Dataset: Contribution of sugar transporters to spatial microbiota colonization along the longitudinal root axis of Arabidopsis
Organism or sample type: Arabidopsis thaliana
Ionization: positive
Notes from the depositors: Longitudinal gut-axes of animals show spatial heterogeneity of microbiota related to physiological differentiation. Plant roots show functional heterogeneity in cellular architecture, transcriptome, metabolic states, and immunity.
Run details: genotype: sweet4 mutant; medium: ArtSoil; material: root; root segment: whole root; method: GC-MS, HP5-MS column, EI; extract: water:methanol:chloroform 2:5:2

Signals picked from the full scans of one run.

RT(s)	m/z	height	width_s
885	147.1	7.6e5	2
885	160.1	5.6e5	2
885	217.1	4.6e5	2
885	103.1	2.1e5	2
885	157.1	1.8e5	2
885	129.1	1.7e5	2
885	229.1	1.4e5	2
885	117.0	1.4e5	2
885	189.1	1.1e5	2
885	133.0	1.1e5	2
885	291.1	6.2e4	2
885	191.1	6.2e4	2
885	231.1	5.5e4	2
885	89.0	5.0e4	2
885	277.1	4.9e4	2
885	131.0	4.3e4	2
885	216.1	3.4e4	2
885	233.1	3.1e4	2
885	190.1	2.8e4	2
885	221.1	2.7e4	2
885	163.1	2.6e4	2
885	143.0	2.4e4	2
885	100.0	2.2e4	2
885	232.1	2.0e4	2
885	101.0	2.0e4	2
885	234.1	2.0e4	2
885	244.1	1.9e4	2
885	319.2	1.5e6	2
885	307.2	6.1e4	2
885	305.1	5.2e4	2
885	364.2	4.5e4	2
885	274.1	3.9e4	2
885	130.0	3.8e4	2
885	201.1	3.5e4	2
885	262.1	3.4e4	2
885	365.2	2.2e4	2
885	306.2	2.1e4	2
885	300.1	1.9e4	2
888	174.1	5.0e4	2
888	317.2	3.1e4	2
888	156.1	3.1e4	2
889	154.1	2.5e4	2
894	73.1	2.0e5	2
894	103.0	6.2e4	2
894	129.1	3.0e4	2
894	157.0	3.0e4	2
894	133.0	2.8e4	2
894	117.0	2.6e4	3
894	319.2	2.4e5	2
894	205.1	1.8e5	2
894	160.1	7.7e4	2
894	217.1	7.3e4	2
894	229.1	2.4e4	2
894	204.1	2.2e4	2
894	189.0	2.1e4	2
897	218.1	7.7e4	2
904	374.1	7.9e4	2
905	205.1	2.7e4	2
906	73.1	9.3e4	4
906	332.1	7.1e4	2
906	117.0	2.1e4	2
920	204.1	1.9e5	2
920	73.1	9.6e4	2
920	191.1	9.3e4	2
920	217.1	6.0e4	2
933	205.1	5.8e4	2
933	305.1	4.4e4	2
933	103.0	2.9e4	2
933	73.1	1.4e5	3
933	292.1	9.6e4	2
933	217.1	7.9e4	2
933	319.2	6.5e4	2
933	333.1	3.8e4	2
933	189.0	1.8e4	2
938	116.0	3.1e4	2
938	83.1	2.9e4	2
938	134.0	2.1e4	2
938	313.3	6.7e5	2
938	117.0	5.5e5	2
938	73.1	3.7e5	2
938	132.0	2.9e5	2
938	75.0	2.5e5	2
938	129.0	2.2e5	2
938	145.1	1.8e5	2
938	131.0	9.1e4	2
938	133.0	6.6e4	2
938	328.3	6.2e4	2
938	201.1	6.1e4	2
938	69.1	4.6e4	2
938	285.2	3.7e4	2
938	269.2	3.6e4	2
938	95.1	2.6e4	2
938	97.1	2.5e4	2
938	243.1	2.5e4	2
938	187.1	2.4e4	2
938	185.1	2.2e4	2
938	159.1	2.2e4	2
938	81.1	2.1e4	2
938	143.0	2.1e4	2
938	98.1	2.1e4	2
938	361.2	3.4e4	1
956	259.1	7.6e4	2
956	189.1	4.3e4	3
956	100.0	2.4e4	3
960	258.1	2.4e5	2
960	159.1	8.9e4	2
960	243.1	7.0e4	2
963	308.1	1.9e4	3
965	262.1	1.8e4	5
965	205.1	9.0e4	5
965	322.1	4.7e4	5
965	307.1	3.0e4	5
965	103.1	7.4e4	5
965	319.1	5.7e4	5
965	207.1	3.4e4	6
966	117.0	3.0e4	5
966	133.0	2.6e4	6
966	206.1	2.2e4	5
966	73.1	3.0e5	5
966	217.1	3.0e5	5
966	129.0	5.0e4	4
966	189.0	2.6e4	4
966	305.1	2.2e4	4
966	331.1	1.9e4	3
966	361.2	1.9e5	2
966	204.1	1.2e5	3
966	169.0	4.5e4	2
966	271.1	3.8e4	2
966	191.1	3.8e4	3
966	243.1	3.5e4	2
974	321.1	1.8e4	2
974	129.1	3.9e4	2
974	291.1	2.0e4	2
974	305.1	3.3e5	2
974	217.1	3.2e5	2
974	73.1	2.2e5	2
974	318.2	1.7e5	2
974	191.1	1.6e5	2
974	319.2	7.8e4	2
974	265.1	7.5e4	2
974	204.1	7.2e4	3
974	133.0	3.4e4	2
974	432.2	3.2e4	2
974	320.1	3.2e4	2
974	103.0	3.0e4	2
974	221.1	3.0e4	2
974	367.2	2.7e4	2
974	433.2	2.7e4	2
974	205.1	2.0e4	2
976	355.1	2.4e4	2
976	232.1	2.6e4	2
986	319.2	2.9e4	2
986	205.1	1.8e4	2
990	217.1	1.8e4	3
1012	337.2	2.0e4	1
1014	314.3	1.9e4	2
1015	95.1	1.8e4	2
1018	333.1	4.0e4	2
1023	117.0	5.6e5	2
1023	73.1	3.3e5	2
1023	132.0	3.2e5	2
1023	75.0	2.4e5	2
1023	129.0	2.3e5	2
1023	145.1	2.2e5	2
1023	131.0	8.6e4	2
1023	133.1	7.4e4	2
1023	69.1	4.9e4	2
1023	297.3	3.9e4	2
1023	83.1	3.3e4	2
1023	97.1	3.2e4	2
1023	116.0	3.1e4	2
1023	95.1	2.6e4	2
1023	159.1	2.4e4	2
1023	81.1	2.4e4	2
1023	98.1	2.4e4	2
1023	143.0	2.0e4	2
1023	71.1	1.8e4	2
1023	67.0	1.7e4	2
1023	341.3	6.6e5	2
1023	356.3	9.4e4	2
1023	201.1	7.9e4	2
1023	313.2	4.3e4	2
1023	185.1	2.8e4	2
1023	187.1	2.5e4	2
1023	257.2	2.5e4	2
1023	134.0	2.2e4	2
1023	111.1	1.7e4	2
1024	202.1	3.5e4	3
1025	227.0	5.1e4	2
1025	211.0	3.4e4	2
1025	191.1	2.1e4	3
1026	299.1	6.0e4	2
1026	315.1	3.5e4	2
1027	242.1	1.1e5	1
1027	156.1	6.1e4	2
1027	183.1	5.1e4	2
1027	128.1	5.0e4	2
1027	243.1	3.5e4	3
1027	100.1	2.5e4	2
1027	115.0	2.0e4	2
1027	218.1	1.8e4	2
1027	414.2	3.3e5	1
1027	325.1	4.8e4	1
1027	300.1	2.2e4	3
1031	334.1	1.7e4	2
1032	333.1	4.2e4	2
1032	103.0	2.4e4	2
1037	221.1	1.8e4	2
1037	355.1	2.4e4	2
1037	429.1	2.2e4	2
1043	218.1	2.9e4	2
1075	299.1	3.5e4	2
1075	387.2	2.8e4	2
1094	221.1	3.2e4	2
1094	73.1	6.3e4	3
1094	281.0	3.1e4	2
1094	355.1	2.9e4	2
1094	429.1	2.6e4	2
1095	217.1	2.1e4	3
1113	318.1	2.5e4	2
1113	315.1	1.8e4	2
1114	204.1	2.3e4	2
1119	204.1	4.1e4	2
1137	204.1	5.7e4	2
1137	361.2	2.8e4	2
1140	204.1	3.4e4	2
1146	361.2	3.0e4	2
1146	217.1	2.5e4	2
1147	73.1	6.7e4	3
1147	221.1	5.5e4	2
1147	281.0	4.9e4	2
1148	355.1	7.1e4	2
1148	429.1	3.2e4	2
1171	186.1	6.0e4	1
1171	218.1	2.0e4	2
1197	361.2	2.2e6	2
1197	217.1	7.3e5	2
1197	73.1	6.2e5	2
1197	147.1	4.1e5	2
1197	437.2	3.4e5	2
1197	271.1	2.8e5	2
1197	169.1	2.4e5	2
1197	103.1	1.8e5	2
1197	243.1	1.6e5	2
1197	129.0	1.6e5	2
1197	451.3	1.4e5	2
1197	319.2	1.3e5	2
1197	191.1	1.2e5	2
1197	221.1	1.0e5	2
1197	204.1	6.8e4	2
1197	205.1	6.5e4	2
1197	331.2	6.5e4	2
1197	230.1	6.1e4	2
1197	189.1	5.6e4	2
1197	320.2	4.9e4	2
1197	133.0	4.5e4	2
1197	229.1	4.1e4	2
1197	257.1	4.1e4	2
1197	117.0	4.1e4	2
1197	157.0	3.8e4	2
1197	231.1	3.7e4	2
1197	143.0	3.0e4	2
1197	259.1	2.7e4	2
1197	305.1	2.6e4	2
1197	155.0	2.5e4	2
1197	321.1	2.4e4	2
1197	203.1	2.4e4	2
1197	215.1	2.1e4	2
1197	291.1	2.0e4	2
1197	345.1	1.9e4	2
1197	450.3	1.7e4	2
1198	355.1	1.1e5	2
1198	429.1	7.3e4	2
1198	281.0	6.5e4	2
1198	295.1	2.8e4	2
1198	431.1	2.3e4	2
1198	341.0	2.1e4	2
1198	503.2	1.7e4	2
1206	239.2	2.0e4	2
1234	185.1	4.6e4	1
1235	361.2	3.5e4	2
1240	204.1	3.5e4	2
1240	361.2	2.4e4	2
1244	221.1	8.0e4	2
1244	73.1	7.6e4	3
1244	281.0	6.7e4	2
1244	355.1	7.8e4	2
1244	429.1	6.1e4	2
1244	295.1	2.6e4	2
1244	503.2	2.3e4	2
1244	341.0	2.0e4	2
1244	431.1	1.9e4	2
1256	361.2	1.7e4	2
1267	267.2	2.2e4	1
1272	267.2	2.5e4	3
1284	204.1	6.3e4	2
1284	239.1	3.2e4	2
1284	217.1	3.1e4	2
1288	221.1	7.4e4	2
1288	355.1	7.2e4	2
1288	73.1	7.2e4	2
1288	281.0	6.1e4	2
1288	429.1	5.0e4	2
1288	295.1	2.6e4	2
1288	503.2	1.9e4	2
1288	341.0	1.8e4	2
1296	204.1	6.5e4	2
1297	217.1	4.3e4	3
1297	191.1	3.6e4	2
1297	129.0	2.0e4	2
1317	73.1	1.4e5	2
1317	324.2	1.2e5	2
1317	361.2	9.7e4	2
1317	217.1	9.0e4	2
1317	129.0	3.5e4	2
1317	169.0	3.3e4	2
1317	271.1	3.2e4	2
1317	103.0	3.0e4	2
1317	243.1	3.0e4	2
1317	450.3	2.4e4	2
1319	204.1	2.3e5	2
1319	191.1	4.7e4	2
1329	221.1	6.6e4	2
1329	281.1	5.7e4	2
1329	355.1	6.5e4	2
1329	429.1	4.5e4	2
1329	295.1	2.3e4	2
1331	361.2	2.0e4	2
1365	217.1	2.7e4	3
1372	221.1	4.6e4	2
1372	281.1	4.2e4	3
1372	355.1	3.9e4	2
1372	429.1	2.8e4	2
1399	129.0	2.7e4	2
1399	382.4	2.0e4	2
1399	343.3	2.3e4	2
1411	83.1	2.5e4	2
1411	129.0	1.9e4	2
1420	450.2	2.6e4	2
1420	73.1	8.1e4	3
1420	217.1	4.9e4	3
1420	393.2	4.7e4	2
1420	361.2	2.6e4	2
1420	321.1	2.4e4	2
1422	221.1	3.5e4	3
1422	355.1	2.9e4	3
1422	429.1	2.1e4	3
1435	129.1	1.9e5	2
1435	381.4	7.6e4	2
1435	73.1	7.2e4	3
1435	95.1	6.6e4	2
1435	121.1	6.6e4	2
1435	145.1	6.2e4	2
1435	75.0	5.8e4	3
1435	107.1	5.5e4	2
1435	133.1	5.0e4	2
1435	81.1	4.8e4	2
1435	105.1	4.4e4	2
1435	109.1	4.2e4	2
1435	135.1	3.9e4	2
1435	275.3	3.8e4	2
1435	163.1	3.5e4	2
1435	160.1	3.5e4	2
1435	143.1	3.5e4	2
1435	149.1	3.3e4	3
1435	71.1	3.3e4	2
1435	93.1	3.2e4	2
1435	217.1	3.2e4	3
1435	69.1	3.2e4	2
1435	85.1	3.1e4	2
1435	79.1	2.8e4	3
1435	91.1	2.7e4	2
1435	173.1	2.5e4	2
1435	177.1	2.2e4	2
1435	111.1	2.2e4	2
1435	83.1	2.1e4	2
1435	146.1	2.0e4	2
1435	155.1	1.9e4	2
1435	175.1	1.9e4	2
1435	215.2	1.9e4	2
1435	117.1	1.8e4	2
1435	396.4	1.8e5	2
1435	357.4	1.8e5	2
1435	486.5	7.4e4	2
1435	119.1	5.3e4	2
1435	255.2	5.2e4	2
1435	356.4	4.9e4	2
1435	159.1	4.7e4	2
1435	161.1	4.6e4	2
1435	120.1	3.2e4	2
1435	213.2	2.9e4	2
1435	123.1	2.4e4	2
1435	471.4	2.3e4	2
1435	97.1	2.3e4	2
1435	203.1	2.2e4	2
1435	67.1	1.8e4	3
1480	221.1	2.3e4	3
1480	355.1	1.9e4	3
1480	361.2	4.2e4	3
1480	217.1	2.8e4	3
